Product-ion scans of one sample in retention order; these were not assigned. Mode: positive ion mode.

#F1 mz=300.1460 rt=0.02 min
283.2622 999
268.3374 419
269.1956 248
281.2771 157
96.0728 143
147.0830 127
129.1297 127
109.1042 116
242.2132 98
69.0113 86
168.1709 59

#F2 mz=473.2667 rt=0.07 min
388.1705 999
415.0508 506
267.1415 483
325.3199 432
391.2352 346
456.4844 300
412.9202 232
183.1434 229
399.3034 217
425.2778 185
388.8692 178
373.1976 167
437.2374 102
404.9634 92
341.3022 91
250.7178 89
253.8650 84
221.0856 72
227.0633 51
428.9604 50

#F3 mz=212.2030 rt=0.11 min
194.2493 999
179.1986 444
152.1491 403
136.1461 372
138.1073 220
150.1388 205
193.2281 123
124.0544 109

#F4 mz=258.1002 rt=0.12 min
258.0972 999
147.1027 15
187.0457 14
170.0698 14
226.7832 14
201.0454 13
172.1171 13
211.1732 12
110.9406 12

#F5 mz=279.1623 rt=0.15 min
220.9702 999
235.9579 484
239.0093 431
131.8644 423
165.9740 422
216.1232 385
146.1653 351

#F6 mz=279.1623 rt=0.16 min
205.2556 999
261.3216 553
221.1561 319
149.1386 262
210.2238 240
119.1119 238
159.1430 161
237.1852 132
179.1763 106
233.2505 93
127.0262 93
191.1334 43

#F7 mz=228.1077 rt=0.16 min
228.1061 999
151.1812 26
123.0020 25
208.1324 25
187.1344 23
156.2035 23
100.0123 22
122.8732 21
214.7596 21
150.1968 21
169.8365 20

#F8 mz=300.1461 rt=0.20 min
282.2857 999
268.2590 261
241.0964 157
273.3246 117
243.1956 95
281.2890 91
186.1103 66
138.1100 63
225.1656 44

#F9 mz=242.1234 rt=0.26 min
225.2328 999
224.2416 840
142.1799 242
214.2679 187
124.0910 148

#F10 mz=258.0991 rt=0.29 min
258.0993 999
148.9175 17
98.0857 16
120.8595 16
142.0647 15
147.9352 15
128.1012 15
144.1277 15
100.0079 14
113.8919 14

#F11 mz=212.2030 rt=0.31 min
136.2029 999
72.1897 915
180.3863 365
152.1719 337
178.2737 270
140.2748 256
194.3265 231
86.2240 225
153.6720 144
141.2088 138
126.3227 118
195.2360 86
181.1000 50

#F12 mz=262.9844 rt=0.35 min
104.9927 999
242.1467 45
236.0280 44
260.3070 42
117.1237 41

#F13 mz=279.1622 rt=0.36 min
204.9720 999
149.0984 960
261.2272 269
147.1525 209
219.1477 154
251.2056 153
221.0795 153
247.3000 114
237.0924 112
135.0932 65
123.0750 49
145.1818 42

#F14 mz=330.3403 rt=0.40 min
330.3380 999
324.1129 10
274.0202 10
109.1165 9
235.1452 8
186.0600 8
163.8918 8

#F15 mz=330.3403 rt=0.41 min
312.3709 999
269.3127 799
249.0532 669
313.2025 651
271.2479 606
253.0902 595
81.0169 543
245.0955 524
252.0125 499
254.0560 391
294.9100 374
205.1472 319
268.2099 221
135.0289 219
247.0182 203
298.2011 152
106.1035 110
247.9514 95
251.3084 91
288.9261 89
185.1284 65
178.0291 62
263.0708 48

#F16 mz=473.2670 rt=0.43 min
391.4018 999
304.9616 596
388.0382 503
298.2224 503
415.1913 378
413.1352 325
189.1712 227
353.1047 219
184.1923 212
412.4969 178
344.2022 160
405.0718 160
271.0902 139
297.3179 119
372.3460 118
149.0925 86
438.4751 83
406.2646 44

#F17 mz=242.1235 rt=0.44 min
224.2825 999
225.1711 191
152.0464 43

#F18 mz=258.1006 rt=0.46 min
258.0973 999
96.9183 17
174.1175 14
195.2412 12

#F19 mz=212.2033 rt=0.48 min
136.1511 999
153.0706 610
166.1510 323
141.1266 259
179.1422 235
194.2329 221
152.1909 127
176.2103 70

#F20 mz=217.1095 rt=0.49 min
173.0473 999
199.1271 806
155.0460 791
110.9784 173
142.8215 152
176.0640 82
69.0562 49

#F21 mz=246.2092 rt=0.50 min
228.2982 999
184.2691 294
229.3597 210
82.9873 46

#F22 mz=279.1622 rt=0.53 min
220.9727 999
149.0247 742
212.9103 476
189.9496 419
169.0687 385
97.8734 378
157.8579 367

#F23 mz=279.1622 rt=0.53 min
205.0901 999
261.1835 453
149.0997 245
111.0761 145
181.0714 107
163.0795 102
221.0448 93
218.9957 80
225.1592 46
97.0918 45
147.0250 43
167.0195 42

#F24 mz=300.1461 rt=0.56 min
282.2780 999
283.2262 653
169.1448 259
269.2970 219
88.0420 189
97.0521 185
190.1651 160
256.8422 156
270.1351 121
281.2435 95
243.2255 75
197.1746 73
194.1299 69
99.0988 43

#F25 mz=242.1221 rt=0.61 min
225.1621 999
224.2116 801
207.2181 539
142.1554 376
137.1459 367
199.9489 281
153.0745 188
206.2323 171
100.0893 161
166.1555 151
80.9429 46

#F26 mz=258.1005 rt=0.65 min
258.0972 999
232.9279 18
218.8179 18
100.0084 17
244.0750 17
209.0458 17

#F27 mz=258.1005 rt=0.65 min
229.0989 999
241.2219 744
142.1018 418
223.2760 382
148.1744 351
222.2768 312
57.0420 195
72.0813 124

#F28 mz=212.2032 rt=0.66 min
136.1417 999
152.1336 677
86.0853 521
178.1525 309
194.2098 284
179.1756 210
147.9465 182
124.9877 171
137.1502 118
124.0903 108
140.1611 70

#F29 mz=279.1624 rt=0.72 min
220.9723 999
194.9474 347
178.1590 328
147.8579 309
116.0291 289

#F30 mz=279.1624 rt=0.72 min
205.0729 999
149.0675 334
250.8979 301
204.1638 156
159.0339 119
97.1093 86
221.1477 80
167.0963 58
208.1130 54
206.8410 51

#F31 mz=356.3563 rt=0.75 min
339.3049 999
296.9325 912
275.0046 637
88.0889 519
310.2718 430
237.1005 285
108.0122 271
279.3170 234
82.0253 205
320.8904 186
255.2183 177
295.1104 165
324.3567 160
180.8452 129
269.1272 115
125.0102 97
93.0294 93
298.9431 46
298.2636 42

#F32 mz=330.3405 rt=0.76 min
330.3377 999
222.1901 9
209.8485 9
275.1212 9
248.1861 9
186.0583 9
127.1605 8
199.0915 8
132.1315 8
253.0127 8
136.1689 8
115.8422 7

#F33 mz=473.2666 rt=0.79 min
391.1250 999
415.0982 913
438.4000 783
455.1229 781
440.2565 662
428.7481 524
218.1749 390
373.1733 382
443.0462 307
253.0036 283
303.0233 280
414.0994 186
399.0260 172
341.0078 131
357.1774 123
313.1672 121
413.0671 118
327.2904 98
420.3366 84
385.2929 68
444.8684 51

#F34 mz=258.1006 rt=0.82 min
258.0971 999
186.0105 16
235.9846 16
205.1702 15
118.9453 14

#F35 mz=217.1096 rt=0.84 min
155.1031 999
173.2024 476
199.1440 462
131.1108 97
121.0749 64
95.0510 58

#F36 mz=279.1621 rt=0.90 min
220.9725 999
112.9727 545
243.8563 509
188.1422 428
155.1615 423
173.9331 418
163.8035 415
109.0771 389
135.8987 380

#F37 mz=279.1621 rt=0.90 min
205.0580 999
149.0789 296
221.0192 269
243.2092 144
236.8586 77
251.2912 68
153.1471 48
133.1382 47

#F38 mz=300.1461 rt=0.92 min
283.2181 999
269.3208 519
273.3388 339
258.9339 325
81.0283 198
240.0628 191
224.1763 184
237.2361 167
132.9268 148
220.2011 135
244.2717 119
170.1227 107
271.1467 96
144.1006 96
272.2766 68

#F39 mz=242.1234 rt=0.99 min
225.1762 999
207.0964 450
222.9391 169
196.0178 121

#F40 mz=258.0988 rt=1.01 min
258.0970 999
186.0595 25
178.0266 18
103.9479 15

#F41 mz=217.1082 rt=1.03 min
173.1514 999
155.0643 495
199.1937 298
90.1198 76
109.1413 68

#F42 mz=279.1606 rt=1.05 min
205.1299 999
149.0881 536
261.3214 312
243.2442 200
211.1822 149
262.2191 110
153.1050 98
165.0201 94
196.1646 44

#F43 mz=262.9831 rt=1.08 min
245.2438 999
105.0253 575
181.0302 245
108.9253 172
132.1647 147
179.1899 147
161.1549 120
137.0420 54

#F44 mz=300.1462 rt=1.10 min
282.3307 999
269.2886 531
281.2877 310
180.1190 144
254.2340 124
198.2454 105

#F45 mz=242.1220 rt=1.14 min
225.2231 999
224.2208 378
198.1685 212
207.1778 152
182.0995 141

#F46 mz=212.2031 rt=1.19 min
195.1177 999
136.0494 879
138.1795 786
178.2204 287
165.1173 219
176.0620 201
179.2194 180
150.1690 172

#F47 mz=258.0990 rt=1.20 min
258.0969 999
220.9345 18
234.9277 18
173.1951 18
110.1324 15

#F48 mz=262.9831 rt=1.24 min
221.1782 999
245.1391 649
105.0608 562
181.0890 488
244.2088 312
217.1630 272
161.1190 89
146.1667 71

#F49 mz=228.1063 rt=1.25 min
228.1061 999
188.9531 50
202.8418 43
184.8142 33
163.8712 32
224.0680 30
143.9726 29
108.0101 29
210.0495 28
204.8288 28
117.0467 26
147.1481 26

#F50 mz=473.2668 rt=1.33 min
413.0779 999
391.1026 619
325.3208 441
414.3953 385
201.1716 366
389.0444 346
279.2824 315
344.9161 259
428.9629 235
456.3686 223
180.2325 210
251.2622 205
381.2421 173
337.4157 155
405.1184 147
397.1500 140
282.1339 117
369.1972 108
385.9038 60
287.3015 59
320.3658 41

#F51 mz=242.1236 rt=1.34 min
225.2613 999
224.1251 425
194.1302 288
206.1093 228
172.1389 80

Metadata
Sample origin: Homo sapiens
Instrument: LTQ Orbitrap Velos
Preparation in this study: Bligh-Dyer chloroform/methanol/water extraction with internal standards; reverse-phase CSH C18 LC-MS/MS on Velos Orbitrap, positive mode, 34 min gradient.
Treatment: viral protein S plasmid
Time: 48 h
Strain: HEK293T
Material: cells
Study: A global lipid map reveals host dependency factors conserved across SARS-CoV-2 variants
